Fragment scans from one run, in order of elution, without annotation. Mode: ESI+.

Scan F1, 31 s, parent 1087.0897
[
166.0838 = 0.120
229.1531 = 0.047
373.2383 = 0.045
471.2537 = 0.057
490.2907 = 0.043
499.2891 = 0.052
501.2710 = 0.047
505.2707 = 0.045
532.2722 = 0.053
556.3051 = 0.056
629.3126 = 0.051
670.3021 = 0.068
671.3212 = 0.048
734.3332 = 0.044
755.3993 = 0.044
922.0097 = 1.000
923.0076 = 0.311
924.0123 = 0.050
]

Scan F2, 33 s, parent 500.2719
[
129.1013 = 0.178
132.1008 = 0.053
197.1282 = 0.054
201.0877 = 0.065
201.1215 = 0.053
215.1386 = 0.084
229.1520 = 0.092
230.1133 = 0.069
231.1681 = 0.091
240.1350 = 0.141
242.1471 = 0.088
243.1347 = 0.081
268.1406 = 0.200
364.2000 = 0.061
369.1745 = 0.120
399.2354 = 0.139
498.3018 = 1.000
500.2693 = 0.276
]

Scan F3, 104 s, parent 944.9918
[
227.0746 = 0.220
397.1186 = 0.399
548.8888 = 0.214
557.8031 = 0.314
633.8917 = 0.251
649.1412 = 0.362
659.0931 = 0.172
664.1036 = 0.175
695.7963 = 0.175
697.5278 = 0.211
707.2878 = 0.181
788.8530 = 0.190
809.8538 = 0.233
812.0514 = 0.287
903.8676 = 0.205
944.9896 = 1.000
]

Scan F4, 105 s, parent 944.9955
[
156.0781 = 0.468
188.0671 = 0.400
508.9395 = 0.742
671.4479 = 0.594
749.9366 = 0.406
791.9219 = 0.537
922.8386 = 0.651
941.7932 = 0.360
945.0023 = 1.000
]

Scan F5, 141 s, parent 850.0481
[
273.1545 = 0.092
299.1032 = 0.098
345.1092 = 0.072
427.9767 = 0.077
473.9727 = 0.073
542.0218 = 0.103
605.5416 = 0.086
657.1764 = 0.092
666.3117 = 0.099
666.9107 = 0.102
678.0834 = 0.093
698.6283 = 0.094
707.5228 = 0.082
730.6613 = 0.089
808.0018 = 1.000
808.9645 = 0.081
810.0410 = 0.076
850.0535 = 0.082
]

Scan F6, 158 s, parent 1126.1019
[
159.0989 = 0.034
188.0698 = 0.797
189.0738 = 0.078
205.0963 = 1.000
375.1699 = 0.038
506.2839 = 0.044
592.3376 = 0.046
714.4231 = 0.034
750.3289 = 0.035
781.3383 = 0.036
894.6654 = 0.046
904.5600 = 0.036
922.0091 = 0.501
922.2269 = 0.037
923.0159 = 0.070
935.0791 = 0.034
955.4917 = 0.035
1105.8081 = 0.044
]

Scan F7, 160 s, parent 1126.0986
[
146.0581 = 0.048
188.0706 = 0.641
189.0747 = 0.071
205.0961 = 1.000
206.1006 = 0.070
619.0147 = 0.030
922.0062 = 0.330
923.0218 = 0.096
]

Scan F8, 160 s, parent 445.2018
[
132.1016 = 0.141
133.0638 = 0.161
143.1197 = 0.120
146.0590 = 0.116
169.0610 = 0.116
185.0899 = 0.120
186.0863 = 0.119
188.0699 = 1.000
189.0724 = 0.164
198.0919 = 0.223
200.1033 = 0.162
201.1289 = 0.110
205.0986 = 0.238
212.1014 = 0.123
215.1397 = 0.242
229.1575 = 0.125
243.1289 = 0.109
317.0926 = 0.151
]

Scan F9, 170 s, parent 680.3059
[
110.0699 = 0.318
155.0717 = 0.080
185.0955 = 0.081
187.0687 = 0.088
213.0828 = 0.186
219.0830 = 0.095
235.0919 = 0.114
237.1211 = 0.079
258.1046 = 0.081
320.1703 = 0.244
332.1437 = 0.356
333.1510 = 0.154
348.1689 = 1.000
349.1727 = 0.216
451.2043 = 0.108
469.2010 = 0.126
677.3430 = 0.087
680.3038 = 0.395
]

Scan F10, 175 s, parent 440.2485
[
84.0790 = 0.179
86.0973 = 0.220
110.0690 = 0.358
120.0793 = 0.363
129.1004 = 0.616
136.0769 = 0.431
141.0993 = 0.380
166.0848 = 0.194
169.0956 = 0.401
169.1295 = 0.195
171.1133 = 0.210
187.1125 = 0.206
215.1378 = 1.000
229.1531 = 0.537
253.1172 = 0.338
298.1444 = 0.256
362.1698 = 0.167
369.1755 = 0.198
]

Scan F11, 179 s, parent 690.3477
[
150.0580 = 0.126
169.0963 = 0.132
185.0898 = 0.165
185.1246 = 0.172
189.0864 = 0.266
229.1504 = 0.140
240.1325 = 0.138
251.1045 = 0.262
256.1280 = 0.139
268.1344 = 0.151
373.2141 = 0.187
417.1819 = 0.127
435.1880 = 1.000
436.1947 = 0.243
506.2283 = 0.235
688.3524 = 0.263
688.3961 = 0.136
690.3471 = 0.172
]

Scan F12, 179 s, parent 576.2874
[
110.0705 = 0.225
129.0998 = 0.086
147.1111 = 0.063
201.1225 = 0.096
215.1369 = 0.048
216.1329 = 0.052
234.1451 = 0.060
243.1349 = 0.047
245.0760 = 0.049
272.1645 = 0.053
320.1710 = 0.139
321.1746 = 0.124
330.1672 = 0.048
348.1671 = 0.378
349.1682 = 0.064
471.2461 = 0.082
471.7357 = 0.057
576.2897 = 1.000
]

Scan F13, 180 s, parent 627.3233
[
129.1004 = 0.196
130.0476 = 0.110
203.1073 = 0.110
215.1389 = 0.264
269.1269 = 0.109
284.0862 = 0.112
301.1195 = 0.182
327.1719 = 0.125
381.1672 = 0.143
385.2411 = 0.118
415.2132 = 0.109
459.2064 = 0.131
469.2584 = 0.156
561.2842 = 0.234
567.7853 = 0.174
623.8863 = 0.109
625.3449 = 0.155
627.3210 = 1.000
]

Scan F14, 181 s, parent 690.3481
[
110.0712 = 0.128
129.0999 = 0.122
185.0922 = 0.182
185.1276 = 0.209
215.1410 = 0.120
229.1158 = 0.198
233.0937 = 0.170
243.1341 = 0.140
256.1650 = 0.221
268.1293 = 0.183
373.2063 = 0.199
399.1638 = 0.120
435.1891 = 1.000
436.1942 = 0.155
437.1884 = 0.121
506.2192 = 0.161
688.3491 = 0.200
690.3386 = 0.224
]

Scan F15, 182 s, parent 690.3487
[
167.0798 = 0.116
185.0928 = 0.226
185.1275 = 0.399
201.1226 = 0.146
215.1392 = 0.120
233.0945 = 0.191
250.1186 = 0.123
251.1069 = 0.271
268.1292 = 0.123
286.1380 = 0.199
338.1354 = 0.133
357.1687 = 0.109
373.2077 = 0.195
417.1783 = 0.130
435.1897 = 1.000
436.1901 = 0.217
506.2259 = 0.292
690.3422 = 0.189
]

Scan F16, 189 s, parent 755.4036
[
230.1139 = 1.000
257.1189 = 0.129
273.1552 = 0.351
325.1517 = 0.225
327.2000 = 0.153
343.1942 = 0.556
370.2437 = 0.137
372.2243 = 0.138
385.2193 = 0.194
396.1939 = 0.128
398.2360 = 0.244
413.2144 = 0.500
438.2312 = 0.183
498.2996 = 0.310
509.2622 = 0.140
526.2957 = 0.835
527.3011 = 0.270
755.4011 = 0.542
]

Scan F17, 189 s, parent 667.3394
[
129.1017 = 0.134
156.0764 = 0.056
213.0869 = 0.068
215.1368 = 0.085
229.1533 = 0.070
230.1121 = 1.000
231.1140 = 0.083
240.1342 = 0.071
243.1354 = 0.079
294.1777 = 0.058
297.1548 = 0.307
322.1522 = 0.097
325.1515 = 0.263
326.1581 = 0.103
340.1595 = 0.058
343.1945 = 0.085
438.2281 = 0.093
665.3373 = 0.127
]

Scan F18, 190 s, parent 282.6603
[
84.0453 = 0.058
103.0552 = 0.084
110.0720 = 0.158
112.0877 = 0.068
120.0803 = 1.000
121.0835 = 0.110
124.0929 = 0.055
129.1011 = 0.138
136.0744 = 0.121
166.0888 = 0.053
175.1120 = 0.053
181.0929 = 0.078
186.1249 = 0.080
197.1028 = 0.074
226.1181 = 0.070
251.1545 = 0.070
269.1186 = 0.079
271.1721 = 0.071
]

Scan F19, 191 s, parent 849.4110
[
110.0708 = 0.029
203.1014 = 0.035
235.1219 = 0.027
249.1150 = 0.028
314.1391 = 0.033
348.1633 = 0.184
349.1661 = 0.041
502.2481 = 0.152
503.2588 = 0.027
560.2505 = 0.063
608.3028 = 0.033
639.3038 = 0.040
661.2949 = 0.060
718.3253 = 0.036
808.0017 = 0.090
817.4634 = 0.032
846.4304 = 0.027
849.4109 = 1.000
]

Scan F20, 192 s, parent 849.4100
[
187.1083 = 0.039
215.1361 = 0.031
230.1128 = 0.059
312.1832 = 0.031
320.1685 = 0.063
344.1710 = 0.046
348.1665 = 0.067
371.1556 = 0.032
373.1412 = 0.032
484.2354 = 0.033
502.2457 = 0.292
503.2530 = 0.076
560.2517 = 0.038
661.2954 = 0.044
666.3412 = 0.032
808.0038 = 0.060
847.4472 = 0.048
849.4079 = 1.000
]

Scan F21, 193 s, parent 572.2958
[
129.1011 = 0.098
166.0850 = 0.078
201.1208 = 0.099
215.1370 = 0.106
217.0771 = 0.102
229.1541 = 1.000
230.1123 = 0.082
230.1578 = 0.181
231.0968 = 0.113
243.1348 = 0.102
245.0772 = 0.226
344.1462 = 0.087
345.1708 = 0.065
442.2297 = 0.092
464.7218 = 0.066
465.2210 = 0.066
507.2656 = 0.065
572.2958 = 0.104
]

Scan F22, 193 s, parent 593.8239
[
120.0792 = 0.239
136.0746 = 0.228
171.1131 = 0.333
217.0835 = 0.257
229.1183 = 1.000
229.1492 = 0.335
230.1197 = 0.249
243.1318 = 0.539
247.1252 = 0.235
263.1371 = 0.533
285.1522 = 0.236
466.7619 = 0.228
526.2841 = 0.222
526.7755 = 0.241
535.2908 = 0.378
535.7793 = 0.227
591.3139 = 0.306
593.8245 = 0.741
]

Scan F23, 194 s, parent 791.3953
[
173.0942 = 0.096
215.1381 = 0.072
229.1514 = 0.093
233.0938 = 0.093
251.1053 = 0.152
268.1300 = 0.124
286.1761 = 0.257
339.1693 = 0.077
357.2141 = 0.106
415.2193 = 0.074
417.1807 = 0.143
435.1892 = 1.000
436.1884 = 0.216
506.2244 = 0.159
507.2267 = 0.070
788.4233 = 0.151
789.4147 = 0.166
791.3890 = 0.298
]

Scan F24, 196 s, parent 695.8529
[
215.1371 = 0.163
216.0972 = 0.185
244.0916 = 0.596
357.1779 = 0.607
481.2099 = 1.000
482.2195 = 0.235
497.2344 = 0.178
514.2567 = 0.176
515.2330 = 0.154
574.3007 = 0.178
613.3260 = 0.220
674.3414 = 0.215
674.8505 = 0.209
684.3646 = 0.144
685.3703 = 0.147
687.3381 = 0.168
694.3270 = 0.173
695.8544 = 0.737
]

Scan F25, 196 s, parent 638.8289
[
129.1012 = 0.385
215.1395 = 1.000
229.1530 = 0.488
263.1373 = 0.393
279.0901 = 0.431
295.1618 = 0.395
342.2013 = 0.468
358.1612 = 0.408
360.1328 = 0.692
382.2068 = 0.817
400.2235 = 0.588
414.2335 = 0.524
481.2791 = 0.434
635.3076 = 0.624
636.3010 = 0.462
636.3499 = 0.881
637.3026 = 0.880
638.8301 = 0.392
]

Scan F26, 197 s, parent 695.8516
[
216.0980 = 0.127
244.0907 = 0.449
357.1764 = 0.391
437.1892 = 0.116
438.2311 = 0.123
481.2065 = 0.145
497.2362 = 0.166
514.2573 = 0.206
574.3060 = 0.141
596.3029 = 0.177
613.3270 = 0.206
674.3497 = 0.281
674.8451 = 0.113
684.3679 = 0.174
687.3274 = 0.143
693.3093 = 0.087
693.3659 = 0.088
695.8514 = 1.000
]

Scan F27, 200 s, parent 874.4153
[
213.0875 = 0.081
229.1541 = 0.097
383.1955 = 0.072
398.1632 = 0.076
401.2014 = 1.000
402.2037 = 0.195
403.2037 = 0.071
456.2104 = 0.132
457.2021 = 0.065
474.2226 = 0.115
502.2495 = 0.101
628.3347 = 0.079
629.3350 = 0.105
757.3300 = 0.074
804.3779 = 0.065
871.4495 = 0.115
872.4791 = 0.116
874.4224 = 0.472
]

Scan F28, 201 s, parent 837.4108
[
215.1370 = 0.092
229.1510 = 0.118
301.1142 = 0.118
323.1657 = 0.119
441.1734 = 0.093
452.2091 = 0.091
458.2036 = 0.077
515.2462 = 0.173
516.2523 = 0.109
623.2760 = 0.093
624.2664 = 0.085
672.3594 = 0.097
794.4007 = 0.262
795.3986 = 0.080
803.3694 = 0.095
820.3790 = 0.278
835.4044 = 0.096
837.4056 = 1.000
]

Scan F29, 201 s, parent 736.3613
[
120.0782 = 0.311
212.1070 = 0.258
229.1550 = 0.607
242.1436 = 0.254
251.1492 = 0.288
279.1340 = 0.341
323.1667 = 0.245
330.1624 = 0.359
364.1867 = 1.000
365.1923 = 0.510
442.1766 = 0.252
474.2137 = 0.257
509.2346 = 0.570
510.2293 = 0.248
554.2563 = 0.249
693.3508 = 0.289
719.3337 = 0.326
734.3856 = 0.382
]

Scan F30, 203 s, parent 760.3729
[
201.1205 = 0.303
229.1163 = 0.478
229.1530 = 0.386
230.0760 = 0.209
230.1202 = 0.234
242.1498 = 0.235
286.1472 = 0.219
300.1530 = 0.495
315.1728 = 0.190
357.1785 = 0.269
405.1811 = 0.460
454.2286 = 0.314
493.2394 = 0.195
515.2413 = 0.320
568.3046 = 0.289
717.3539 = 0.397
743.3434 = 0.400
760.3651 = 1.000
]

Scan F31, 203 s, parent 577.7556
[
101.0710 = 0.706
120.0797 = 0.604
166.0880 = 0.775
185.1634 = 0.873
187.1430 = 0.705
188.0729 = 0.650
201.1218 = 0.773
213.1591 = 0.584
215.1375 = 0.773
226.1185 = 0.460
229.1167 = 0.530
229.1567 = 0.558
230.0770 = 0.525
277.1169 = 0.902
299.1712 = 0.487
413.1312 = 0.828
414.2340 = 1.000
432.1313 = 0.512
]

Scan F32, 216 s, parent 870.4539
[
213.0881 = 0.074
215.1410 = 0.088
229.1533 = 0.110
370.1765 = 0.078
398.1666 = 0.326
414.2296 = 0.087
497.2384 = 0.151
511.2506 = 0.126
622.2789 = 0.207
628.3283 = 1.000
629.3312 = 0.259
640.2906 = 0.283
641.2947 = 0.143
721.3483 = 0.190
722.3424 = 0.094
739.3588 = 0.260
740.3659 = 0.094
870.4515 = 0.800
]

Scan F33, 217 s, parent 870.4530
[
213.0848 = 0.071
243.1303 = 0.082
287.1331 = 0.086
370.1754 = 0.090
398.1654 = 0.284
480.2032 = 0.096
497.2328 = 0.265
498.2310 = 0.084
611.3154 = 0.076
612.3034 = 0.088
622.2782 = 0.096
628.3267 = 1.000
629.3311 = 0.353
640.2919 = 0.163
721.3520 = 0.095
739.3532 = 0.296
740.3653 = 0.114
870.4526 = 0.880
]

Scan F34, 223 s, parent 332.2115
[
86.0975 = 0.216
110.0700 = 0.461
120.0796 = 0.142
132.1017 = 0.084
136.0763 = 0.073
166.0610 = 0.204
181.1078 = 0.146
185.0932 = 0.076
207.1204 = 0.070
209.1026 = 0.298
210.1049 = 0.067
235.1179 = 1.000
236.1196 = 0.133
294.1870 = 0.090
304.2055 = 0.068
306.1540 = 0.266
307.1600 = 0.083
330.1895 = 0.166
]

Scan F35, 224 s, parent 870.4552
[
287.1320 = 0.109
380.1525 = 0.073
398.1669 = 0.557
399.1711 = 0.112
497.2366 = 0.373
498.2383 = 0.099
610.3182 = 0.072
622.2832 = 0.142
628.3284 = 1.000
629.3303 = 0.349
630.3339 = 0.100
640.2924 = 0.239
641.2930 = 0.074
711.3680 = 0.083
721.3492 = 0.146
739.3590 = 0.448
740.3659 = 0.136
870.4529 = 0.763
]

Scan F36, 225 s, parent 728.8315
[
166.0840 = 0.293
217.0799 = 0.314
229.1508 = 0.293
263.1413 = 0.349
374.1679 = 0.339
398.2678 = 0.334
415.2523 = 1.000
428.2441 = 0.343
463.2211 = 0.276
502.2440 = 0.509
611.3360 = 0.330
615.3390 = 0.274
725.3521 = 0.270
725.4233 = 0.361
726.3466 = 0.576
726.4394 = 0.274
726.8621 = 0.376
728.8347 = 0.555
]

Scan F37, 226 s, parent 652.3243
[
136.0770 = 0.234
201.1268 = 0.258
212.1008 = 0.296
215.1399 = 0.757
217.0828 = 0.294
229.1556 = 0.528
263.1386 = 0.315
323.1698 = 0.242
330.1648 = 0.504
357.1797 = 0.308
428.2540 = 0.336
459.2200 = 0.266
629.3329 = 0.396
629.8240 = 0.396
635.3041 = 0.427
649.3686 = 0.291
650.3503 = 0.389
652.3272 = 1.000
]

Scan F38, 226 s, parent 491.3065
[
86.0950 = 0.348
110.0694 = 0.252
120.0794 = 0.343
155.0836 = 0.217
157.1329 = 0.196
201.1237 = 0.500
203.1363 = 0.554
217.1371 = 0.521
229.1164 = 0.332
229.1543 = 0.334
243.1357 = 0.242
245.1299 = 0.301
247.1044 = 0.197
262.1223 = 0.206
263.1386 = 1.000
284.1213 = 0.437
362.1871 = 0.218
468.3657 = 0.264
]

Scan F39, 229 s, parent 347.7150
[
86.0972 = 0.182
110.0707 = 0.556
120.0790 = 0.056
132.0986 = 0.099
138.0645 = 0.051
178.1336 = 0.367
206.1295 = 0.101
223.1552 = 0.631
224.1602 = 0.097
225.1221 = 0.052
233.1350 = 0.075
251.1501 = 1.000
252.1535 = 0.105
268.1746 = 0.116
302.1590 = 0.116
316.1760 = 0.046
344.1706 = 0.219
345.1756 = 0.052
]

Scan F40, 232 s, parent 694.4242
[
110.0719 = 0.039
187.1084 = 0.058
201.1225 = 0.040
215.1393 = 0.032
223.1566 = 0.067
229.1206 = 0.047
242.1481 = 0.032
251.1490 = 0.130
342.2036 = 0.035
360.1326 = 1.000
361.1360 = 0.114
361.1962 = 0.069
362.1985 = 0.033
379.2064 = 0.076
492.2921 = 0.035
563.3322 = 0.072
694.4231 = 0.185
]

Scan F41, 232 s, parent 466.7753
[
86.0993 = 0.148
120.0828 = 0.211
129.0986 = 0.105
136.0763 = 0.159
141.1028 = 0.169
169.0979 = 0.242
183.1110 = 0.121
201.1225 = 1.000
203.0872 = 0.176
207.1112 = 0.101
229.1207 = 0.110
229.1530 = 0.111
235.1103 = 0.143
260.1953 = 0.192
282.1818 = 0.119
331.2271 = 0.101
338.1497 = 0.260
428.2863 = 0.393
]

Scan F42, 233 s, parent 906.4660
[
205.0974 = 0.021
215.1364 = 0.018
263.1358 = 0.024
288.2014 = 0.018
343.1696 = 0.022
344.1795 = 0.016
358.1575 = 0.019
471.2492 = 0.020
486.2556 = 0.019
490.2309 = 0.027
548.2990 = 0.019
619.2731 = 0.017
677.4006 = 0.026
793.3799 = 0.035
889.4340 = 0.018
903.5058 = 0.019
904.4779 = 0.021
906.4679 = 1.000
]

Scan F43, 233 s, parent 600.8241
[
86.0966 = 0.480
116.0721 = 0.664
120.0796 = 0.692
197.1269 = 0.377
215.1373 = 0.438
226.1156 = 0.412
229.1516 = 0.481
270.1104 = 0.603
288.1183 = 0.362
297.1967 = 0.582
313.1524 = 0.539
333.6819 = 0.375
382.2065 = 0.390
382.7124 = 0.346
444.2617 = 0.537
457.1976 = 0.349
472.2542 = 1.000
535.2869 = 0.414
]

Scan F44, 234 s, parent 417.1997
[
110.0717 = 0.610
120.0816 = 0.711
121.0847 = 0.318
215.1364 = 0.225
229.1555 = 0.327
234.1317 = 0.282
247.1270 = 0.225
252.1418 = 0.529
263.1388 = 1.000
270.1050 = 0.229
278.1237 = 0.726
284.1539 = 0.218
295.1497 = 0.432
296.1501 = 0.298
302.1460 = 0.423
389.1545 = 0.683
406.1863 = 0.321
407.1667 = 0.983
]

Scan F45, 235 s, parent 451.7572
[
86.0971 = 0.115
120.0817 = 0.306
173.1283 = 1.000
184.0703 = 0.142
185.0537 = 0.129
201.1230 = 0.229
202.0826 = 0.232
230.0757 = 0.386
237.1349 = 0.144
254.1591 = 0.252
281.1115 = 0.147
288.2025 = 0.189
302.1674 = 0.135
304.1628 = 0.107
343.1623 = 0.125
351.7014 = 0.131
401.2284 = 0.126
417.2431 = 0.263
]

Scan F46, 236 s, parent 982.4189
[
258.1059 = 0.067
277.1184 = 0.078
300.1530 = 0.144
389.1460 = 0.095
405.1739 = 0.061
407.1599 = 0.263
419.2274 = 0.060
518.1966 = 0.087
536.2006 = 0.095
542.2904 = 0.159
576.2648 = 0.197
683.2668 = 0.067
704.3233 = 0.352
705.3213 = 0.074
816.3348 = 0.067
833.3669 = 0.448
834.3738 = 0.242
982.4181 = 1.000
]

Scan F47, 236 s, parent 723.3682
[
169.0991 = 0.185
185.1654 = 0.771
201.1261 = 0.312
213.1605 = 0.813
215.1386 = 0.521
229.1535 = 0.391
247.1286 = 0.368
264.1430 = 0.220
300.1897 = 0.182
379.1952 = 0.189
542.2676 = 0.247
607.8148 = 1.000
608.3190 = 0.548
672.4377 = 0.183
717.6967 = 0.185
720.3967 = 0.253
721.3855 = 0.358
723.3666 = 0.583
]

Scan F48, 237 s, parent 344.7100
[
112.0847 = 0.130
120.0814 = 0.840
121.0841 = 0.156
128.0856 = 0.114
129.0997 = 0.162
131.0525 = 0.141
132.0856 = 0.170
169.1088 = 0.343
188.0659 = 0.141
198.1040 = 0.142
214.0794 = 0.113
214.1290 = 0.720
215.1382 = 0.448
282.1932 = 0.223
299.2201 = 1.000
306.6969 = 0.158
326.2288 = 0.131
327.2136 = 0.642
]

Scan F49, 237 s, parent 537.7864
[
120.0795 = 0.061
147.1118 = 0.047
201.1225 = 1.000
202.1247 = 0.109
215.1393 = 0.051
229.1163 = 0.338
229.1530 = 0.061
263.1391 = 0.055
274.1026 = 0.070
293.1102 = 0.047
330.1636 = 0.068
331.2343 = 0.081
414.7240 = 0.044
423.7288 = 0.132
424.2284 = 0.049
460.2687 = 0.056
528.7797 = 0.145
529.2798 = 0.099
]

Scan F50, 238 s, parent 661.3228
[
177.0868 = 0.338
201.1193 = 0.287
215.1369 = 0.391
229.1505 = 0.528
230.0754 = 0.723
299.1755 = 0.308
301.1121 = 0.606
343.1601 = 0.487
363.1516 = 0.274
414.2001 = 0.742
415.2527 = 0.809
446.2435 = 0.380
527.2842 = 0.711
573.2836 = 0.443
658.3694 = 1.000
659.3440 = 0.417
659.3799 = 0.618
661.3263 = 0.492
]

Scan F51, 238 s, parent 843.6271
[
86.0956 = 0.042
229.1521 = 0.070
263.1396 = 0.099
398.1786 = 0.043
415.2448 = 0.056
427.2488 = 0.056
469.2053 = 0.043
486.2356 = 0.043
509.1870 = 0.043
632.2680 = 0.059
724.3967 = 0.041
839.4979 = 0.041
840.4238 = 0.083
840.4870 = 0.078
840.9481 = 0.050
841.3649 = 0.065
841.4510 = 0.114
843.6290 = 1.000
]

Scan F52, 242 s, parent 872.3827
[
215.1397 = 0.031
279.1323 = 0.170
280.1366 = 0.036
407.1839 = 0.022
458.2360 = 0.024
473.2378 = 0.039
843.1371 = 0.025
843.3758 = 0.035
843.6253 = 0.049
843.8851 = 0.046
844.1272 = 0.030
844.3829 = 0.024
869.9105 = 0.022
870.3956 = 0.027
870.4604 = 0.027
870.5021 = 0.027
870.6165 = 0.027
872.3832 = 1.000
]

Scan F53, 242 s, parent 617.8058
[
187.0710 = 0.217
202.0810 = 0.285
215.1381 = 0.468
219.0961 = 0.165
226.1546 = 0.203
230.0756 = 1.000
243.1332 = 0.824
258.1078 = 0.209
276.1189 = 0.310
315.1687 = 0.150
343.1567 = 0.596
356.2178 = 0.166
358.1596 = 0.158
374.2268 = 0.338
485.2627 = 0.225
573.7922 = 0.147
615.3470 = 0.361
617.8071 = 0.445
]

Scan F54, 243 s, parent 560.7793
[
120.0787 = 0.280
132.1023 = 0.414
159.0899 = 0.245
185.1261 = 0.250
201.1216 = 0.383
223.1050 = 0.865
231.1684 = 0.648
242.1484 = 0.322
251.1022 = 0.732
287.1356 = 0.517
299.1700 = 0.521
332.1579 = 0.253
380.1440 = 1.000
381.1487 = 0.240
398.1629 = 0.681
427.2340 = 0.277
493.2246 = 0.291
497.2291 = 0.253
]

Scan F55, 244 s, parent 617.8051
[
159.0925 = 0.118
201.1254 = 0.113
215.1367 = 0.353
225.1198 = 0.131
229.1526 = 0.238
230.0708 = 0.115
243.1335 = 1.000
244.1376 = 0.141
261.1424 = 0.155
263.1350 = 0.120
356.2149 = 0.334
374.2287 = 0.280
400.2595 = 0.124
415.2579 = 0.115
467.2539 = 0.111
485.2645 = 0.378
486.2563 = 0.124
615.4089 = 0.182
]

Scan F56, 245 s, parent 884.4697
[
229.1516 = 0.196
243.1319 = 0.235
287.1453 = 0.159
398.1663 = 0.845
399.1680 = 0.157
469.2375 = 0.166
497.2348 = 0.345
622.2735 = 0.287
624.3469 = 0.173
640.2889 = 0.503
642.3448 = 1.000
643.3506 = 0.377
644.3492 = 0.175
721.3516 = 0.182
739.3560 = 0.504
741.3759 = 0.188
880.8907 = 0.161
884.4690 = 0.875
]

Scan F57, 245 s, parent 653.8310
[
201.1249 = 0.448
205.0991 = 1.000
215.1387 = 0.310
227.1760 = 0.508
229.1530 = 0.555
233.0914 = 0.234
243.1281 = 0.297
279.1313 = 0.864
325.1874 = 0.272
348.1202 = 0.424
356.2239 = 0.312
390.2042 = 0.236
424.2521 = 0.676
425.2702 = 0.436
461.2008 = 0.271
650.3541 = 0.319
651.3674 = 0.319
653.8212 = 0.339
]

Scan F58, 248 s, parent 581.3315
[
120.0809 = 0.580
129.1032 = 0.436
136.0748 = 0.327
166.0871 = 0.288
215.1398 = 0.360
226.1171 = 0.297
243.1703 = 0.248
247.1461 = 0.331
263.1394 = 0.394
279.1669 = 0.242
400.1849 = 0.253
513.9420 = 0.282
556.7806 = 0.331
575.6589 = 0.333
575.9936 = 0.240
578.3183 = 0.275
579.7537 = 0.280
581.3301 = 1.000
]

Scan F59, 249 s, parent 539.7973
[
120.0823 = 0.306
136.0768 = 0.120
173.1304 = 0.286
189.1232 = 0.210
201.1248 = 0.103
212.1014 = 0.337
229.1528 = 0.305
249.1268 = 0.115
261.0908 = 0.108
263.1372 = 0.980
297.1552 = 1.000
298.1580 = 0.122
325.1488 = 0.681
325.1825 = 0.300
326.1514 = 0.153
438.2337 = 0.268
453.2455 = 0.330
524.2803 = 0.207
]

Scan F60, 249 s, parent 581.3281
[
86.0971 = 0.221
129.1039 = 0.189
187.1071 = 0.213
201.1214 = 0.234
205.0994 = 0.159
215.1361 = 0.250
219.1486 = 0.159
226.1169 = 0.176
229.1535 = 0.431
233.1595 = 0.211
243.1658 = 0.224
270.1024 = 0.168
300.1552 = 0.206
346.2007 = 0.182
355.1736 = 0.172
543.2834 = 0.213
578.6790 = 0.162
581.3314 = 1.000
]

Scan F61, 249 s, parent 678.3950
[
120.0794 = 0.563
130.0659 = 0.363
136.0733 = 0.560
215.1354 = 0.281
229.1479 = 0.352
246.1788 = 0.477
263.1377 = 1.000
264.1434 = 0.314
300.1878 = 0.281
597.3936 = 0.890
597.8969 = 0.514
669.9022 = 0.323
675.1011 = 0.650
675.3030 = 0.834
675.3664 = 0.533
675.5029 = 0.968
676.3840 = 0.352
678.3979 = 0.953
]

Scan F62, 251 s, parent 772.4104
[
86.0978 = 0.135
229.1528 = 0.186
263.1407 = 0.192
316.1471 = 0.836
375.2194 = 0.279
387.1845 = 0.181
429.2324 = 0.540
472.2746 = 0.215
488.3105 = 0.124
493.1892 = 0.128
500.2697 = 1.000
501.2702 = 0.240
526.2474 = 0.294
544.2608 = 0.213
712.8859 = 0.149
762.9061 = 0.125
770.4088 = 0.320
770.8918 = 0.124
]

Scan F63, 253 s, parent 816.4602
[
159.0897 = 0.165
229.1539 = 0.225
272.1770 = 0.250
300.1696 = 0.143
315.1638 = 0.287
401.2564 = 0.117
410.2334 = 0.189
428.2509 = 0.361
501.2454 = 0.299
517.2936 = 0.149
568.3212 = 0.118
586.3286 = 0.228
596.3143 = 0.180
614.3286 = 0.346
709.4062 = 0.110
727.4173 = 0.193
728.4268 = 0.127
816.4581 = 1.000
]

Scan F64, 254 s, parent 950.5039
[
116.0718 = 0.314
243.1316 = 0.225
318.1458 = 0.314
458.2402 = 0.294
521.2971 = 0.338
554.3116 = 0.254
578.2895 = 0.225
644.8377 = 0.283
729.3889 = 1.000
730.3843 = 0.378
731.3768 = 0.429
732.4152 = 0.263
785.4256 = 0.227
820.4165 = 0.354
877.4621 = 0.309
947.5118 = 0.283
947.9855 = 0.238
948.5181 = 0.319
]

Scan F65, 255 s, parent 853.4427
[
203.1004 = 0.258
216.0970 = 0.578
217.0937 = 0.143
315.1640 = 0.373
541.2627 = 0.153
547.2833 = 0.183
726.4001 = 0.151
775.1289 = 0.149
808.0107 = 0.248
809.0164 = 0.170
847.7514 = 0.133
849.4815 = 0.324
849.9626 = 0.147
850.0532 = 0.234
850.4143 = 0.325
851.3972 = 0.257
851.4686 = 0.210
853.4439 = 1.000
]

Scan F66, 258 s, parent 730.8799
[
202.0829 = 0.326
259.1029 = 0.410
260.1949 = 0.112
339.2074 = 0.103
344.1909 = 0.141
345.1954 = 0.110
372.1853 = 0.399
415.2520 = 0.418
504.2791 = 0.432
505.2755 = 0.116
562.3243 = 0.112
571.3443 = 0.210
572.3463 = 0.168
587.2972 = 0.089
615.3523 = 0.249
699.4011 = 0.097
729.3674 = 0.113
730.8794 = 1.000
]

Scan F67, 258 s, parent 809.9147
[
245.1823 = 0.295
318.1825 = 0.189
355.1590 = 0.204
415.2509 = 0.262
453.2284 = 0.204
520.2400 = 0.726
573.2206 = 0.232
641.3469 = 0.354
644.2719 = 0.232
645.2594 = 0.298
695.3394 = 0.225
742.8646 = 0.212
806.4285 = 0.353
807.4101 = 0.528
807.4695 = 0.341
807.8495 = 0.216
807.9422 = 0.289
809.9039 = 1.000
]

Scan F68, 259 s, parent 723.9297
[
86.0957 = 0.166
120.0815 = 0.154
159.0942 = 0.113
229.1543 = 0.815
263.1410 = 0.125
316.1493 = 1.000
317.1487 = 0.111
401.2440 = 0.285
425.7691 = 0.152
429.2303 = 0.596
430.2365 = 0.160
509.8162 = 0.484
539.2678 = 0.121
590.3096 = 0.147
714.3194 = 0.117
720.4189 = 0.104
722.3330 = 0.153
723.9232 = 0.311
]

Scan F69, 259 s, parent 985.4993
[
263.1415 = 0.052
286.1502 = 0.046
295.1307 = 0.040
298.1602 = 0.035
415.1898 = 0.194
416.2041 = 0.051
458.2244 = 1.000
459.2271 = 0.194
460.2135 = 0.044
504.2911 = 0.034
528.2817 = 0.133
571.3112 = 0.125
615.3472 = 0.042
967.5711 = 0.038
981.5093 = 0.038
982.4894 = 0.048
983.5060 = 0.041
985.4969 = 0.458
]

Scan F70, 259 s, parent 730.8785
[
86.0985 = 0.134
120.0792 = 0.109
174.0890 = 0.107
187.1427 = 0.115
215.1431 = 0.238
226.1177 = 0.286
263.1373 = 0.470
264.1347 = 0.125
326.1716 = 0.148
339.2007 = 0.142
358.1584 = 0.107
378.1647 = 0.129
471.2042 = 0.115
504.2802 = 1.000
505.2847 = 0.313
567.3095 = 0.251
727.9309 = 0.109
728.3251 = 0.113
]

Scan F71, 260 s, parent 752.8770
[
229.1534 = 1.000
230.1522 = 0.096
415.2183 = 0.115
458.2393 = 0.044
482.2984 = 0.104
483.2987 = 0.061
556.3301 = 0.067
589.2953 = 0.070
638.8018 = 0.100
639.3033 = 0.093
639.7951 = 0.062
640.3156 = 0.045
749.3752 = 0.063
749.7187 = 0.135
750.0511 = 0.063
750.4057 = 0.084
751.0749 = 0.046
752.8804 = 0.154
]

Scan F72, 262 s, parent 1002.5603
[
373.1857 = 0.169
428.2440 = 0.209
486.2724 = 0.119
517.2981 = 0.184
543.2847 = 0.216
600.3113 = 0.097
669.3273 = 0.128
687.3448 = 0.163
688.3468 = 0.097
764.4073 = 0.117
782.4155 = 0.516
783.4265 = 0.265
800.4254 = 0.422
801.4363 = 0.116
861.1314 = 0.131
913.5024 = 0.306
914.5168 = 0.124
1002.5657 = 1.000
]

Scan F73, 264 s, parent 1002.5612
[
159.0915 = 0.111
373.1861 = 0.332
428.2510 = 0.154
486.2704 = 0.205
517.2963 = 0.197
600.3129 = 0.144
630.3770 = 0.189
669.3323 = 0.253
687.3463 = 0.234
688.3492 = 0.118
782.4192 = 0.575
783.4230 = 0.253
800.4293 = 0.333
801.4298 = 0.141
816.4608 = 0.153
913.5141 = 0.328
914.5164 = 0.165
1002.5605 = 1.000
]

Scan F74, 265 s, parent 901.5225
[
243.1380 = 0.067
268.1632 = 0.088
415.2188 = 0.501
416.2227 = 0.133
500.3071 = 0.116
510.2879 = 0.125
528.3013 = 0.766
529.3052 = 0.142
556.2943 = 0.081
613.3875 = 0.074
623.3779 = 0.125
641.3848 = 0.363
642.3837 = 0.127
657.3411 = 0.147
658.3467 = 0.088
770.4325 = 0.317
771.4240 = 0.185
901.5228 = 1.000
]

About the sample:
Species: Homo sapiens
Instrument: maXis
Preparation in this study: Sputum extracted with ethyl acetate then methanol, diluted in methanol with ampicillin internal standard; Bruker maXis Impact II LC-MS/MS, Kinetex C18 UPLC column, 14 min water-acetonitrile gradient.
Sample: extract: ethyl acetate and methanol; clinical group: cystic fibrosis; method: Bruker maXis Impact II, C18 reversed-phase LC-MS/MS; material: sputum
Data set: Longitudinal CF Sputum Samples
